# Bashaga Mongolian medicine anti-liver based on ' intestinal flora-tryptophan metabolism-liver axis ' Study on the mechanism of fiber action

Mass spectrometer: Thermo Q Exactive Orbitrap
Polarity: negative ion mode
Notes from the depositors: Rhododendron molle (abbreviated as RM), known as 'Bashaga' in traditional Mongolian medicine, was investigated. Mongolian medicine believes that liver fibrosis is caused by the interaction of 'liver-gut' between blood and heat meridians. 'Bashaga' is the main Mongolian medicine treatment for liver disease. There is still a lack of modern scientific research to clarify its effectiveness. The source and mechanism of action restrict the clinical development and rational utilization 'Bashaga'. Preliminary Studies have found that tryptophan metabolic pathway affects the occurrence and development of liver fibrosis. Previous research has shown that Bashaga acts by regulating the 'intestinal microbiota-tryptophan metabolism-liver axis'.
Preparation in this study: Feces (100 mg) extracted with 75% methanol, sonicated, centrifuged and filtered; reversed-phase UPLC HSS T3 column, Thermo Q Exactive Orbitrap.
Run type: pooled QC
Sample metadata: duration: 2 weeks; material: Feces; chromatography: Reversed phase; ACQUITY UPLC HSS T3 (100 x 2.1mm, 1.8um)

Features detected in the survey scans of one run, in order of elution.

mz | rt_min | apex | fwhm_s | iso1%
291.884 | 1.69 | 3.8e4 | 20 | -
233.957 | 1.69 | 3.7e4 | 9 | -
229.916 | 1.69 | 3.5e4 | 43 | -
163.940 | 1.69 | 3.4e4 | 22 | -
127.014 | 1.69 | 3.4e4 | 41 | -
277.937 | 1.69 | 3.1e4 | 9 | -
165.893 | 1.69 | 2.9e4 | 22 | -
246.895 | 1.69 | 2.9e4 | 22 | -
205.907 | 1.69 | 2.6e4 | 9 | -
174.863 | 1.69 | 2.5e4 | 20 | -
297.733 | 1.69 | 2.4e4 | 18 | -
250.846 | 1.69 | 2.4e4 | 13 | -
295.843 | 1.69 | 2.3e4 | 20 | -
133.013 | 1.72 | 4.8e5 | 20 | -
174.955 | 1.72 | 3.0e5 | 41 | -
103.919 | 1.72 | 2.3e5 | 49 | -
207.836 | 1.72 | 1.9e5 | 24 | -
102.947 | 1.72 | 1.0e5 | 31 | -
215.868 | 1.72 | 8.5e4 | 22 | -
163.896 | 1.72 | 7.8e4 | 26 | -
196.885 | 1.72 | 7.6e4 | 45 | -
177.844 | 1.72 | 6.2e4 | 22 | -
205.915 | 1.72 | 5.9e4 | 31 | -
161.849 | 1.72 | 5.7e4 | 22 | -
217.865 | 1.72 | 5.7e4 | 22 | -
248.922 | 1.72 | 5.4e4 | 35 | -
278.865 | 1.72 | 5.4e4 | 20 | -
115.003 | 1.72 | 5.0e4 | 20 | -
317.937 | 1.72 | 4.8e4 | 18 | -
163.913 | 1.72 | 4.5e4 | 24 | -
188.912 | 1.72 | 4.4e4 | 43 | -
182.919 | 1.72 | 4.4e4 | 22 | -
226.909 | 1.72 | 4.1e4 | 22 | -
258.902 | 1.72 | 3.9e4 | 20 | -
123.945 | 1.72 | 3.9e4 | 43 | -
209.918 | 1.72 | 3.8e4 | 13 | -
320.886 | 1.72 | 3.7e4 | 24 | -
269.907 | 1.72 | 3.6e4 | 20 | -
192.928 | 1.72 | 3.5e4 | 24 | -
178.915 | 1.72 | 3.4e4 | 20 | -
105.935 | 1.72 | 3.4e4 | 43 | -
421.008 | 1.72 | 3.4e4 | 22 | -
233.879 | 1.72 | 3.2e4 | 20 | -
118.997 | 1.72 | 3.0e4 | 18 | -
214.859 | 1.72 | 2.9e4 | 20 | -
263.866 | 1.72 | 2.8e4 | 18 | -
241.793 | 1.72 | 2.8e4 | 18 | -
319.934 | 1.72 | 2.7e4 | 22 | -
173.870 | 1.72 | 2.7e4 | 18 | -
286.897 | 1.72 | 2.7e4 | 20 | -
206.824 | 1.72 | 2.6e4 | 18 | -
165.843 | 1.72 | 2.6e4 | 18 | -
120.898 | 1.72 | 2.4e4 | 20 | -
221.902 | 1.72 | 2.4e4 | 9 | -
127.869 | 1.76 | 1.0e5 | 28 | -
242.887 | 1.76 | 4.9e4 | 20 | -
197.902 | 1.76 | 4.7e4 | 24 | -
192.958 | 1.76 | 3.7e4 | 24 | -
153.022 | 1.76 | 2.9e4 | 18 | -
170.941 | 1.76 | 2.7e4 | 22 | -
190.014 | 1.76 | 2.6e4 | 26 | -
144.942 | 1.76 | 2.5e4 | 20 | -
159.878 | 1.76 | 2.3e4 | 20 | -
196.811 | 1.76 | 2.3e4 | 22 | -
251.005 | 1.76 | 2.3e4 | 9 | -
321.083 | 1.80 | 2.8e5 | 31 | 14
307.856 | 1.80 | 1.4e5 | 28 | -
240.902 | 1.80 | 1.2e5 | 24 | -
231.882 | 1.80 | 9.3e4 | 22 | -
309.857 | 1.80 | 4.0e4 | 22 | -
142.875 | 1.80 | 3.7e4 | 22 | -
233.856 | 1.80 | 3.7e4 | 24 | -
246.886 | 1.80 | 3.5e4 | 22 | -
126.018 | 1.80 | 3.2e4 | 18 | -
145.923 | 1.80 | 3.2e4 | 22 | -
200.858 | 1.80 | 3.1e4 | 20 | -
261.875 | 1.80 | 2.7e4 | 18 | -
251.846 | 1.83 | 3.5e5 | 26 | -
483.136 | 1.83 | 3.1e5 | 13 | -
252.916 | 1.83 | 1.2e5 | 31 | -
232.858 | 1.83 | 1.0e5 | 22 | -
259.878 | 1.83 | 9.9e4 | 22 | -
204.863 | 1.83 | 9.7e4 | 22 | -
123.901 | 1.83 | 5.9e4 | 31 | -
225.897 | 1.83 | 5.6e4 | 22 | -
163.846 | 1.83 | 5.3e4 | 22 | -
219.845 | 1.83 | 5.3e4 | 26 | -
210.088 | 1.83 | 5.1e4 | 13 | -
241.911 | 1.83 | 4.3e4 | 22 | -
106.942 | 1.83 | 3.7e4 | 43 | -
183.876 | 1.83 | 3.3e4 | 41 | -
221.842 | 1.83 | 3.1e4 | 24 | -
217.860 | 1.83 | 3.0e4 | 22 | -
178.977 | 1.83 | 2.9e4 | 22 | -
144.872 | 1.83 | 2.5e4 | 20 | -
218.853 | 1.83 | 2.4e4 | 13 | -
200.880 | 1.83 | 2.3e4 | 15 | -
369.844 | 1.83 | 2.3e4 | 15 | -
146.045 | 1.87 | 3.1e5 | 18 | -
217.083 | 1.87 | 1.5e5 | 11 | -
